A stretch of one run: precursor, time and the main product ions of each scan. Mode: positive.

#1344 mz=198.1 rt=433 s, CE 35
152.2 (43), 181.1 (100)

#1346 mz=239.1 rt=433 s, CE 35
86.3 (7), 87.3 (20), 88.5 (10), 89.2 (11), 106.9 (4), 109.0 (3), 119.4 (6), 124.2 (7), 127.2 (9), 133.3 (70), 143.4 (5), 145.0 (10), 147.1 (7), 161.2 (9), 162.8 (6), 166.1 (3), 167.3 (6), 168.4 (10), 169.2 (7), 178.1 (8), 179.1 (13), 181.2 (3), 193.0 (52), 194.2 (8), 197.4 (13), 206.8 (9), 207.8 (4), 209.2 (6), 211.3 (30), 214.3 (5), 214.9 (11), 216.2 (12), 218.0 (11), 221.1 (100), 222.4 (16), 229.8 (8)

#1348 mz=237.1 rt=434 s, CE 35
86.3 (100), 87.3 (52), 88.1 (2), 151.3 (7), 166.1 (83), 167.2 (6), 191.1 (3), 219.2 (2), 221.3 (2)

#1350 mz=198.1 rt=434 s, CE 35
152.2 (42), 181.1 (100)

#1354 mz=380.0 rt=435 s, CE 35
311.4 (12), 312.0 (100)

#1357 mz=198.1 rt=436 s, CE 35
152.1 (43), 181.1 (100)

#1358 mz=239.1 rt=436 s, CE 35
85.2 (12), 86.5 (6), 87.3 (29), 88.7 (14), 89.3 (37), 95.3 (7), 123.4 (6), 127.2 (10), 133.2 (60), 151.0 (29), 152.3 (6), 161.1 (9), 163.6 (10), 166.2 (8), 167.2 (74), 168.3 (40), 169.0 (12), 171.1 (7), 175.3 (10), 177.3 (24), 178.2 (9), 179.1 (12), 180.2 (7), 183.2 (18), 193.1 (24), 195.1 (37), 197.0 (18), 203.1 (18), 207.1 (41), 210.1 (9), 211.2 (26), 218.2 (10), 221.1 (100), 222.4 (30), 229.8 (6), 230.7 (9)

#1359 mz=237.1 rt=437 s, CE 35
86.3 (100), 87.3 (57), 118.2 (2), 151.2 (6), 166.1 (69), 167.2 (9), 176.1 (2), 204.8 (6), 219.1 (2), 221.1 (3)

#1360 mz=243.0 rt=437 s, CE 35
95.2 (5), 109.3 (4), 127.2 (4), 129.6 (3), 140.3 (3), 141.1 (3), 142.3 (3), 145.0 (7), 149.2 (7), 154.9 (6), 176.0 (6), 177.1 (38), 178.1 (13), 179.2 (5), 182.4 (2), 186.2 (17), 196.0 (11), 197.2 (100), 198.4 (4), 199.2 (2), 204.1 (2), 207.4 (5), 214.1 (10), 215.0 (5), 223.7 (7), 224.5 (8), 225.2 (76), 227.0 (2)

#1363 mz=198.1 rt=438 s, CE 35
152.1 (38), 181.1 (100)

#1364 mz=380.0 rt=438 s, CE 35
310.1 (3), 311.2 (15), 312.0 (100)

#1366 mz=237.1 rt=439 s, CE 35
86.3 (100), 87.3 (55), 151.2 (4), 166.2 (72), 167.3 (7), 204.8 (3), 221.1 (3)

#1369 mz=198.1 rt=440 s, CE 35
152.2 (41), 181.1 (100)

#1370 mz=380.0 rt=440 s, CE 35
311.9 (100)

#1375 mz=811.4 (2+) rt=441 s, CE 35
456.3 (2), 666.2 (14), 666.9 (6), 680.2 (47), 681.0 (16), 722.7 (10), 723.4 (4), 727.9 (5), 736.4 (18), 737.0 (100), 737.9 (4), 780.2 (4), 788.2 (14), 788.8 (6), 793.7 (12), 794.4 (2), 994.5 (3), 995.5 (3), 1065.4 (4), 1066.5 (7), 1067.5 (2), 1164.4 (9), 1165.5 (17), 1166.5 (5), 1221.6 (3), 1222.5 (6), 1223.5 (2)

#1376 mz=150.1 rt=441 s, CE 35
104.2 (33), 133.1 (100)

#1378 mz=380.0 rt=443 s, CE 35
311.9 (100)

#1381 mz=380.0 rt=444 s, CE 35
310.0 (4), 311.1 (18), 312.0 (100)

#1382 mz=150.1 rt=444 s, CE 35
104.2 (31), 133.1 (100)

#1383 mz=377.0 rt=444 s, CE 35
308.0 (31), 308.9 (100), 359.1 (3)

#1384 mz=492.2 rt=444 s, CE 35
150.2 (100), 227.4 (3), 294.0 (3), 329.7 (2), 360.1 (2), 387.0 (3), 402.0 (8), 456.0 (4), 474.2 (2)

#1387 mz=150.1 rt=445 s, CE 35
104.2 (32), 133.1 (100)

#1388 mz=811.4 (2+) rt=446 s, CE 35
308.3 (2), 457.3 (2), 665.8 (6), 666.5 (17), 671.5 (2), 680.2 (58), 681.0 (23), 722.7 (18), 723.5 (7), 728.2 (6), 729.3 (2), 736.8 (100), 737.5 (29), 764.2 (2), 788.5 (26), 793.5 (11), 794.2 (3), 994.4 (4), 995.4 (5), 1065.3 (3), 1066.5 (6), 1164.7 (12), 1165.5 (20), 1166.6 (7), 1221.4 (5), 1222.5 (11), 1223.5 (4), 1359.7 (2)

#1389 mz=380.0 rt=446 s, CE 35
311.9 (100)

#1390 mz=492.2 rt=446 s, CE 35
150.2 (100), 334.4 (2), 358.2 (2), 401.8 (12), 474.5 (2)

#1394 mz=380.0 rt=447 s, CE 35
311.9 (100)

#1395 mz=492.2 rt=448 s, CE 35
150.1 (100), 402.1 (19), 424.3 (2)

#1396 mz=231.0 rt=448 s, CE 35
107.2 (4), 110.3 (6), 130.1 (7), 147.0 (6), 156.4 (3), 158.0 (6), 160.2 (14), 161.4 (9), 169.1 (12), 174.1 (3), 175.3 (30), 183.2 (16), 184.2 (6), 185.1 (36), 189.0 (9), 200.2 (14), 203.2 (6), 208.1 (15), 212.6 (44), 213.3 (100), 214.1 (15), 221.1 (16)

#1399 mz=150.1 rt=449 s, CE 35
104.3 (32), 133.1 (100)

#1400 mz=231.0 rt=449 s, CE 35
95.3 (24), 102.3 (18), 132.3 (17), 159.4 (80), 175.0 (18), 187.1 (16), 188.3 (31), 196.1 (22), 198.3 (23), 203.3 (86), 212.2 (48), 213.3 (100), 214.2 (86)

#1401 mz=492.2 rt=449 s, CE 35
150.1 (100), 271.2 (3), 330.4 (2), 351.3 (5), 358.2 (3), 402.1 (8), 417.5 (3), 456.3 (3)

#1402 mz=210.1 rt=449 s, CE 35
175.0 (6), 192.9 (100)

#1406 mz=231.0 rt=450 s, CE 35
95.4 (13), 153.3 (65), 154.1 (28), 156.1 (32), 171.2 (54), 173.4 (23), 175.3 (27), 184.1 (30), 185.0 (100), 186.1 (40), 199.1 (48), 212.2 (68), 212.8 (85), 214.3 (63)

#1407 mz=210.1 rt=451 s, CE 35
175.1 (6), 192.9 (100)

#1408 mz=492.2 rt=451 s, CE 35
150.2 (100), 302.1 (3), 324.9 (3), 359.0 (4), 375.9 (3), 394.5 (3), 402.0 (4), 474.4 (2)

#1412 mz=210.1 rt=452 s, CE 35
175.0 (6), 193.0 (100)

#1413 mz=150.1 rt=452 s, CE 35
104.2 (32), 133.2 (100)

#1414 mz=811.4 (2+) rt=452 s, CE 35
308.2 (3), 666.2 (11), 666.9 (3), 671.7 (2), 680.3 (58), 722.7 (7), 723.5 (4), 728.0 (5), 736.9 (100), 738.0 (4), 788.2 (13), 788.8 (8), 793.2 (3), 794.0 (8), 995.5 (3), 1065.5 (3), 1066.5 (7), 1164.5 (8), 1165.5 (17), 1166.7 (4), 1221.5 (3), 1222.5 (7), 1223.5 (2)

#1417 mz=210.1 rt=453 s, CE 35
175.1 (6), 192.9 (100)

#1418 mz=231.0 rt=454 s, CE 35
88.4 (17), 110.4 (37), 115.5 (6), 128.6 (16), 142.3 (18), 157.6 (10), 159.1 (15), 171.3 (7), 172.8 (12), 175.4 (14), 185.3 (43), 186.9 (20), 199.1 (9), 203.1 (62), 213.1 (100)

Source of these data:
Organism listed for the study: Spinacia oleracea
MS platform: LTQ-FT (Thermo Fisher Scientific)
Run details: tissue: leaf; organism: Spinacia oleracea; cultivar: Nihon
Title: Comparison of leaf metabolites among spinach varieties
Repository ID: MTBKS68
